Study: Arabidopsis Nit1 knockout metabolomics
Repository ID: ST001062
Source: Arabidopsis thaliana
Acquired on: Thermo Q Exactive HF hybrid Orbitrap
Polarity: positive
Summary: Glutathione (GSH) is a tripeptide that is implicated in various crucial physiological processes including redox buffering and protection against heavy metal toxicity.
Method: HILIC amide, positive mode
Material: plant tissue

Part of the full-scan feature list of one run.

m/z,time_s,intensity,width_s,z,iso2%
89.060,88,2.1e6,3,-,-
266.150,88,2.0e6,4,1,-
332.331,88,1.4e6,3,1,-
133.086,88,1.2e6,3,-,-
479.133,88,1.1e6,3,1,-
189.053,88,8.8e5,3,-,-
173.079,88,6.2e5,2,-,-
388.254,89,3.2e6,4,1,-
222.090,89,1.6e6,4,-,-
400.107,90,1.9e6,5,1,-
130.050,90,1.7e6,12,-,-
433.149,90,1.5e6,3,1,-
92.037,90,1.4e6,7,-,-
130.086,90,6.3e5,4,-,-
432.281,90,1.7e6,5,1,-
192.079,90,1.0e6,3,-,-
128.050,90,9.8e5,3,1,-
194.031,91,2.7e6,3,1,10
118.065,91,2.2e6,18,-,-
312.363,91,1.9e6,2,1,-
403.138,91,1.1e6,3,1,-
304.300,91,9.9e5,3,1,-
236.139,91,7.5e5,4,1,-
77.039,91,5.9e5,2,-,-
118.086,92,1.3e6,3,-,-
158.027,93,4.7e6,16,-,-
214.102,93,7.4e5,20,-,-
284.331,93,6.9e5,3,1,-
77.039,93,5.6e5,10,-,-
476.307,94,7.8e5,5,1,-
209.092,94,6.5e5,3,1,-
88.076,95,4.0e6,8,-,-
265.195,95,9.5e5,3,1,-
242.119,95,8.6e5,3,1,-
258.093,95,8.3e5,3,-,-
520.334,95,5.4e5,5,-,-
130.159,96,1.7e6,5,-,-
61.040,96,1.1e6,15,-,-
189.095,96,1.0e6,3,1,-
84.045,96,6.0e5,15,-,-
206.103,96,1.9e6,5,1,-
227.032,96,8.3e5,5,1,11
211.058,96,5.4e5,5,-,-
195.123,97,2.5e6,5,1,-
102.037,97,1.1e6,2,-,-
174.113,97,8.3e5,3,-,-
85.065,97,6.1e5,5,-,-
189.076,97,5.7e5,5,1,-
218.121,97,7.9e5,4,1,-
130.065,98,1.3e6,3,-,-
130.050,98,1.7e6,10,-,-
306.098,99,3.8e6,4,1,-
219.059,99,2.3e6,4,1,6
538.165,99,1.8e6,6,-,-
344.054,99,1.1e6,4,1,-
419.068,99,8.0e5,4,1,13
403.094,99,6.1e5,5,1,-
103.956,99,3.1e6,1,-,-
121.040,99,1.3e6,1,-,-
135.048,99,6.6e5,3,-,-
256.264,100,5.6e5,3,-,-
146.976,100,6.6e5,2,-,-
114.091,100,6.5e5,4,-,-
239.149,101,2.6e6,4,1,-
233.915,101,2.4e6,2,-,-
235.913,101,2.1e6,2,-,-
256.176,101,1.7e6,4,1,-
130.159,101,1.7e6,15,-,-
131.962,101,1.2e6,3,-,-
145.979,101,1.1e6,2,-,-
241.999,101,8.6e5,2,-,-
539.169,101,6.2e5,6,-,-
133.960,101,5.7e5,3,-,-
102.128,101,4.3e6,2,-,-
187.144,101,6.2e5,3,-,-
258.280,102,8.8e5,3,-,-
151.079,102,6.5e5,2,-,-
353.135,102,2.2e6,3,1,-
374.064,102,7.0e5,4,-,-
336.108,102,4.1e6,3,1,1
370.096,102,3.7e6,4,1,5
408.052,102,6.9e5,4,1,9
160.076,102,6.1e5,5,1,-
61.040,103,1.0e6,6,-,-
300.202,103,7.0e5,4,1,-
399.151,104,9.9e5,4,1,-
508.154,105,1.8e6,6,1,-
228.232,105,5.6e5,2,-,-
360.048,105,1.2e6,5,1,-
344.228,105,5.5e5,4,1,-
238.100,106,3.5e6,3,1,30
146.060,106,1.8e6,6,-,-
213.064,106,8.7e5,4,1,-
229.038,106,6.1e5,4,1,-
214.253,106,3.1e6,3,1,-
176.071,106,8.8e5,4,1,-
400.379,107,1.7e6,3,1,-
335.161,107,1.1e6,8,-,-
243.074,107,8.1e5,4,-,-
259.048,107,7.8e5,4,-,-
230.248,107,2.9e6,2,1,-
401.138,107,1.5e6,4,1,5
75.055,108,5.4e5,3,-,-
130.050,108,1.6e6,2,-,-
158.027,108,4.2e6,11,-,-
87.055,108,7.4e5,3,-,-
372.348,109,1.7e6,3,1,-
220.137,109,1.6e6,6,1,6
248.078,109,6.3e5,4,-,-
480.159,109,6.1e5,7,1,-
366.094,109,5.9e5,3,1,-
342.104,110,4.0e6,4,1,10
61.040,110,1.0e6,6,-,-
130.050,111,1.6e6,2,-,-
189.095,111,1.3e6,3,1,-
92.037,111,1.0e6,8,-,-
364.086,111,7.1e5,6,1,-
116.071,111,4.0e6,2,1,-
575.177,111,1.3e6,4,1,8
130.050,113,1.6e6,2,-,-
510.170,113,7.6e5,9,-,-
813.259,113,5.6e5,10,1,-
61.040,114,1.0e6,1,-,-
387.202,114,9.0e5,4,1,-
122.097,114,8.7e5,11,-,-
131.053,115,1.2e6,2,-,-
137.063,116,2.3e6,3,-,-
130.159,116,1.8e6,5,-,-
114.092,116,6.5e5,40,-,-
278.150,116,5.7e5,6,1,-
88.076,117,3.9e6,8,-,-
122.097,117,2.6e6,2,1,-
125.071,117,5.8e5,30,-,-
253.064,118,5.2e6,4,1,4
131.053,118,3.6e6,5,1,5
349.076,118,1.9e6,5,-,-
365.049,118,1.9e6,5,1,14
103.058,118,1.2e6,5,1,-
150.055,118,1.0e6,17,-,-
327.094,118,5.7e5,5,1,-
235.181,118,3.8e6,3,1,-
168.066,118,3.6e6,18,1,-
122.097,118,2.5e6,3,-,-
214.080,119,8.3e5,18,-,-
303.134,120,9.8e5,5,1,-
384.133,120,9.2e5,4,1,-
404.192,120,6.5e5,5,1,-
146.980,120,5.2e6,10,-,-
130.159,120,1.8e6,2,-,-
116.071,121,2.3e6,7,-,-
808.303,121,1.4e6,7,1,-
180.102,121,4.8e6,3,1,-
144.175,121,1.0e6,2,1,-
120.081,121,7.5e5,3,-,-
535.182,122,1.6e6,7,1,8
91.054,122,1.4e6,2,-,-
341.120,122,7.9e5,7,-,-
102.128,122,4.2e6,21,-,-
99.092,122,7.7e5,3,-,-
464.213,123,4.2e6,5,1,3
147.044,123,2.0e6,5,1,-
137.060,123,1.4e6,8,-,-
370.096,123,7.4e5,5,1,-
109.043,123,1.7e6,3,-,-
179.074,123,1.6e6,4,-,-
161.063,123,1.4e6,4,-,-
419.156,123,7.1e5,5,1,-
124.087,124,6.6e5,18,-,-
257.102,124,3.5e6,6,1,-
137.096,124,1.9e6,2,-,-
206.121,124,6.3e5,7,-,-
430.390,125,3.5e6,4,1,-
118.065,125,3.4e6,9,-,-
316.139,125,1.6e6,5,1,-
127.123,125,8.2e5,2,-,-
200.147,125,7.7e5,2,-,-
350.218,125,7.0e5,6,-,-
155.070,125,5.7e5,8,-,-
214.102,125,6.9e5,22,-,-
130.159,126,2.1e6,6,-,-
409.163,126,7.0e5,4,1,-
133.101,126,3.2e6,2,1,-
137.096,126,2.3e6,3,1,-
388.233,126,1.7e6,4,1,-
308.113,126,6.5e5,4,-,-
247.154,126,5.4e5,5,-,-
224.077,127,4.4e6,30,-,-
146.060,127,2.2e6,3,1,-
207.077,127,2.2e6,3,1,-
330.104,127,2.2e6,3,1,9
141.004,127,1.6e6,6,-,-
117.037,127,1.5e6,3,-,-
335.161,127,1.4e6,5,1,-
183.065,127,1.2e6,5,1,-
280.123,127,7.2e5,2,-,-
234.153,127,6.9e5,2,-,-
146.081,127,6.4e5,6,-,-
86.060,127,6.0e5,6,-,-
325.140,127,5.9e5,3,-,-
220.082,127,5.9e5,5,-,-
182.081,127,5.6e5,5,-,-
364.197,128,2.5e6,5,1,-
402.358,129,2.4e6,3,1,5
88.076,129,3.6e6,20,-,-
369.191,129,2.7e6,5,1,-
130.050,129,2.5e6,19,-,-
342.104,131,4.0e6,4,1,8
189.128,131,2.7e6,5,1,-
145.050,131,1.3e6,6,-,-
330.191,131,1.2e6,7,1,-
285.134,131,1.1e6,4,1,-
425.158,131,1.0e6,5,1,-
479.151,131,7.0e5,8,-,-
323.089,131,5.6e5,3,-,-
387.202,131,4.1e6,5,1,-
165.128,131,3.7e6,5,1,-
183.138,131,2.0e6,5,1,-
285.097,131,1.9e6,5,1,-
107.086,131,1.8e6,6,-,-
147.117,131,1.5e6,5,1,-
180.087,131,1.4e6,6,1,-
167.107,131,1.3e6,5,1,-
149.096,131,1.3e6,5,1,-
123.081,131,1.2e6,6,-,-
85.029,131,9.7e5,6,-,-
121.101,131,7.5e5,6,-,-
105.070,131,7.2e5,5,-,-
409.184,131,6.9e5,5,1,-
350.181,131,6.7e5,7,-,-
205.071,131,5.9e5,5,-,-
123.044,131,5.5e5,5,-,-
223.054,132,4.0e6,5,1,5
155.154,132,1.4e6,2,-,-
432.260,132,9.8e5,5,1,-
124.087,132,7.1e5,5,-,-
192.105,132,1.1e6,4,-,-
102.055,133,1.4e6,1,-,-
214.102,133,5.9e5,7,-,-
103.956,133,2.9e6,3,-,-
121.966,133,2.1e6,4,-,-
105.954,133,1.3e6,3,-,-
123.965,133,9.5e5,3,-,-
322.092,134,5.2e6,5,1,-
360.019,134,5.8e5,3,-,-
561.161,134,3.4e6,7,1,-
399.152,134,2.3e6,5,1,-
404.156,134,2.1e6,5,1,-
310.132,134,1.9e6,4,1,-
136.062,134,1.4e6,5,1,-
480.159,134,1.0e6,8,-,-
148.079,134,9.3e5,4,-,-
207.102,134,9.2e5,5,-,-
243.086,134,7.8e5,4,-,-
280.139,134,7.2e5,4,-,-
133.101,135,3.1e6,5,1,-
137.096,135,1.9e6,5,1,-
253.064,135,6.9e5,5,-,-
155.060,135,1.0e6,6,-,-
102.055,136,2.8e6,6,-,-
400.107,136,2.4e6,5,1,4
252.073,136,1.6e6,4,1,13
366.119,136,1.2e6,5,-,-
282.155,136,8.4e5,5,-,-
269.102,136,8.1e5,5,1,-
286.129,136,6.0e5,5,-,-
131.053,137,3.2e6,3,-,-
359.170,137,2.9e6,5,1,-
227.128,137,8.1e5,5,-,-
167.154,138,1.2e6,2,-,-
349.103,138,1.4e6,7,1,-
319.150,138,1.3e6,5,-,-
191.082,138,1.1e6,7,-,-
171.138,138,9.8e5,4,-,-
189.076,138,7.1e5,3,-,-
338.181,138,5.5e5,9,-,-
327.093,139,7.5e5,5,-,-
214.102,139,6.4e5,4,-,-
236.074,140,6.3e5,53,-,-
158.027,140,4.9e6,21,1,-
141.001,140,1.8e6,53,-,-
214.078,140,7.6e5,20,-,-
214.080,140,6.6e5,7,-,-
77.039,140,5.4e5,30,-,-
274.274,141,6.0e5,3,-,-
130.065,142,4.0e6,2,-,-
219.059,142,3.4e6,7,1,-
173.071,142,2.0e6,6,-,-
381.112,142,1.9e6,7,1,-
291.083,142,1.0e6,5,-,-
130.065,143,4.8e6,2,1,-
188.128,143,3.4e6,40,-,-
384.112,143,2.8e6,5,1,9
370.096,143,2.7e6,7,1,-
418.207,143,2.6e6,5,1,-
336.108,143,2.4e6,7,1,-
223.133,143,2.4e6,6,1,-
160.076,143,2.3e6,6,1,-
354.101,143,2.2e6,5,-,-
389.057,143,1.9e6,6,1,12
192.048,143,1.7e6,5,1,-
146.060,143,1.6e6,5,1,-
355.103,143,1.5e6,6,1,-
239.128,143,1.4e6,5,1,-
91.054,143,1.3e6,5,-,-
122.097,143,1.3e6,38,-,-
359.170,143,1.3e6,5,-,-
184.061,143,1.2e6,7,-,-
207.077,143,1.1e6,4,-,-
373.083,143,1.0e6,6,-,-
92.037,143,9.9e5,6,-,-
162.037,143,9.7e5,4,-,-
156.102,143,8.9e5,44,-,-
188.092,143,8.8e5,7,-,-
170.081,143,8.6e5,4,-,-
396.159,143,8.4e5,5,1,-
350.124,143,7.0e5,5,-,-
149.030,143,6.8e5,4,-,-
120.066,143,6.7e5,9,-,-
320.113,143,6.4e5,5,-,-
392.057,143,6.4e5,4,-,-
127.050,143,6.1e5,4,-,-
341.121,143,6.0e5,6,-,-
139.075,143,6.0e5,5,-,-
225.075,143,5.8e5,4,-,-
207.179,143,1.2e6,2,-,-
274.141,143,9.4e5,5,-,-
118.065,144,2.4e6,6,-,-
225.149,144,2.9e6,6,-,-
310.165,144,1.1e6,2,-,-
323.124,144,9.9e5,4,-,-
205.123,144,9.2e5,5,-,-
385.186,144,8.0e5,7,1,-
221.092,144,6.6e5,4,-,-
306.098,144,6.3e5,4,-,-
402.213,144,5.9e5,7,-,-
400.124,144,5.5e5,6,-,-
130.065,145,4.3e6,4,-,-
130.050,146,4.3e6,14,-,-
183.065,146,3.9e6,6,1,-
118.065,146,2.7e6,2,-,-
242.087,146,2.2e6,39,-,-
103.058,146,2.2e6,5,-,-
97.029,146,1.7e6,13,-,-
116.143,146,1.7e6,2,-,-
257.102,146,1.3e6,4,-,-
142.123,146,9.1e5,16,-,-
137.060,146,8.4e5,7,-,-
127.039,146,8.2e5,20,-,-
354.134,146,7.9e5,4,1,-
189.040,146,7.8e5,42,-,-
147.044,146,7.6e5,5,-,-
366.176,146,6.4e5,4,-,-
336.202,146,5.4e5,5,-,-
316.139,147,1.3e6,6,1,-
132.102,147,7.7e5,3,-,-
176.071,147,6.9e5,11,-,-
237.133,147,8.8e5,5,1,-
254.160,148,3.2e6,5,1,-
116.144,148,2.4e6,3,-,-
119.052,148,8.2e5,2,-,-
118.065,148,2.5e6,14,-,-
145.050,148,1.5e6,11,-,-
133.101,148,1.5e6,5,1,-
85.029,148,9.7e5,10,-,-
149.137,149,1.8e6,2,-,-
266.160,149,1.1e6,5,-,-
151.140,149,9.6e5,2,-,-
191.143,149,3.7e6,6,1,-
92.037,149,1.2e6,5,-,-
137.096,149,1.2e6,6,-,-
223.054,149,9.9e5,5,-,-
535.182,149,9.1e5,5,1,-
330.104,149,9.0e5,3,-,-
117.037,149,7.9e5,4,-,-
155.070,149,7.1e5,6,-,-
324.166,149,6.4e5,5,-,-
163.060,149,6.3e5,9,-,-
88.076,150,3.6e6,5,-,-
388.200,150,1.5e6,6,1,-
271.166,150,1.4e6,16,-,-
101.060,150,9.1e5,5,-,-
164.074,150,3.0e6,3,-,-
431.393,150,2.2e6,2,1,-
364.197,151,1.3e6,5,1,-
369.191,151,9.9e5,6,1,-
285.134,151,6.2e5,6,-,-
386.016,151,6.2e5,6,-,-
366.119,151,5.5e5,6,-,-
120.045,152,5.5e5,5,-,-
373.143,153,1.5e6,7,1,-
88.076,153,3.5e6,4,-,-
119.126,153,8.8e5,2,-,-
403.361,153,3.4e6,2,1,-
302.124,153,3.4e6,5,-,-
281.160,153,3.2e6,4,1,-
119.107,153,2.8e6,4,1,19
401.110,153,1.6e6,7,-,-
107.086,153,1.2e6,9,-,-
180.087,153,1.0e6,14,-,-
285.097,153,9.3e5,5,1,-
